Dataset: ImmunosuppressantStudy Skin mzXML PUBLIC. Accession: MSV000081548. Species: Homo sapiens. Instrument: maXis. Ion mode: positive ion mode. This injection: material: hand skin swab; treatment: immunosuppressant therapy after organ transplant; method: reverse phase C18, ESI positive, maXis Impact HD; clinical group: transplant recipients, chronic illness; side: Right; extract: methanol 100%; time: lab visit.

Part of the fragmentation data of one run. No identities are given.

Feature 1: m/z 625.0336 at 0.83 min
393.9690 4
413.9783 3
455.9860 4
475.9956 5
477.9882 7
540.0051 17
541.0094 4
558.0150 5
622.0283 100
623.0308 37

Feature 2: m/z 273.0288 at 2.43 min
80.0506 5
92.0514 39
93.0544 7
105.0691 5
108.0451 100
109.0485 8
110.0616 11
111.0804 5
116.0278 11
126.0424 5
153.0226 6
156.0117 36
165.0039 5
176.0785 5
183.0780 5
184.9826 5
205.0918 7
253.9933 5

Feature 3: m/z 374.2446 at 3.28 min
89.0606 100
99.0485 36
108.0239 38
115.0583 34
118.0689 32
119.0530 82
147.0482 38
147.0837 35
151.0403 44
155.1115 55
181.0491 49
183.1240 33
187.0775 36
191.0776 71
197.1089 34
199.1439 33
203.0760 35
220.0808 37

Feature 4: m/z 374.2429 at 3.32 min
75.0282 36
89.0626 100
109.0662 62
119.0532 69
121.0526 43
131.0889 42
133.0867 55
137.0934 47
145.0688 40
158.0869 39
161.0755 36
163.0800 60
173.0791 40
177.1266 50
225.0660 38
259.1354 39
267.1238 48
303.1578 45

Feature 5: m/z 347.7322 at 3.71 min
99.0462 69
107.0857 62
123.0814 49
127.1129 93
136.1221 51
137.0970 53
145.1019 82
147.1212 44
165.1304 100
170.0454 43
175.1496 48
178.0288 51
189.1294 65
193.1622 57
217.1604 69
218.0998 45
245.0661 43
275.1937 53

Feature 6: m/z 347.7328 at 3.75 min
89.0612 92
99.0851 72
107.0868 69
123.0817 79
124.0893 83
126.0983 63
127.0797 61
137.0968 62
145.0692 99
149.0954 61
155.1064 87
189.0417 75
189.1267 93
196.0896 87
199.1538 62
207.1350 73
251.0825 100
276.2042 63

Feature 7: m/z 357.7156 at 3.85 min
127.0752 32
133.0876 100
153.0671 37
163.0249 32
174.0757 32
189.0454 48
196.0827 43
199.0978 43
207.0549 43
216.0959 44
218.0979 52
233.0698 69
243.1211 34
251.0782 43
252.0862 40
277.0977 55
287.1430 30
331.1691 30

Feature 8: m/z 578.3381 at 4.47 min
89.0610 18
119.0530 22
133.0872 26
147.0488 21
149.0450 22
159.1020 9
163.0796 15
167.0558 100
168.0552 13
169.0358 29
177.1123 11
193.0715 9
195.0509 22
196.0514 12
207.1049 31
251.1309 14
281.1213 12
578.3419 13

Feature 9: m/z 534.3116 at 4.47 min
125.0963 67
141.0528 52
150.0956 66
167.0574 93
191.1015 76
207.1105 60
291.1537 58
293.0870 57
323.1759 57
335.1469 60
335.1872 55
380.2204 71
393.1829 54
393.2285 82
419.2442 74
420.2391 63
531.2915 100
534.3120 73

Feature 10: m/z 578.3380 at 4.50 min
105.0722 37
109.0664 56
147.0468 59
149.0216 39
149.0465 37
151.1123 37
163.1140 36
167.0580 73
169.0421 46
193.0675 42
245.1363 41
287.1647 38
377.2279 53
439.2564 41
461.2431 59
463.2673 78
575.3224 64
578.3332 100

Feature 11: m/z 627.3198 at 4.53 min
89.0622 16
115.0753 11
125.0985 14
149.0451 12
153.0904 15
161.0941 20
167.0563 100
169.0359 25
179.1098 11
195.0536 13
207.0990 14
207.1361 11
542.0004 17
560.0157 12
571.2430 14
624.0323 31
625.3398 21
627.3179 88

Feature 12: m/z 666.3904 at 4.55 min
75.0271 13
89.0623 46
119.0536 27
133.0880 49
147.0468 40
149.0454 33
163.0801 24
167.0560 100
168.0556 20
169.0353 27
177.1159 20
189.0899 14
195.0498 41
207.1049 25
251.1258 14
295.1501 22
663.3596 16
663.4033 15
